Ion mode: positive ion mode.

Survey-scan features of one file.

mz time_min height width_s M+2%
142.970 5.75 1.1e1 3 -
492.128 5.75 1.1e1 5 -
467.063 5.75 9.1e0 4 -
155.005 5.76 3.5e1 5 -
332.096 5.76 1.2e1 3 -
284.072 5.77 1.5e1 4 -
813.257 5.78 1.1e1 3 -
271.195 5.79 3.9e1 4 -
595.294 5.79 2.6e1 3 -
271.202 5.80 3.8e1 5 -
100.509 5.80 1.4e1 9 -
159.974 5.80 1.2e1 5 -
719.223 5.82 5.2e1 4 -
790.138 5.82 2.2e1 5 -
158.963 5.83 5.9e1 5 -
169.978 5.83 1.6e1 5 -
171.150 5.83 1.0e1 4 -
269.078 5.85 4.7e1 4 -
210.028 5.86 5.4e1 4 -
227.028 5.86 3.0e1 4 -
154.999 5.87 3.3e1 5 -
211.035 5.87 2.1e1 4 -
100.513 5.87 1.4e1 19 -
776.211 5.88 2.3e1 5 -
139.965 5.88 9.5e0 7 -
171.153 5.89 2.8e1 4 -
112.018 5.89 3.1e1 17 -
278.992 5.89 2.5e1 3 -
121.030 5.90 5.8e1 3 -
233.990 5.90 4.7e1 6 -
327.993 5.90 1.5e1 4 -
171.995 5.90 8.1e0 5 -
477.135 5.91 1.4e1 6 -
446.119 5.91 1.0e1 2 -
165.987 5.91 9.1e0 4 -
689.218 5.92 4.8e1 4 -
689.206 5.93 4.5e1 8 -
527.167 5.93 2.7e1 4 -
717.205 5.94 2.4e1 5 -
111.525 5.95 1.0e1 3 -
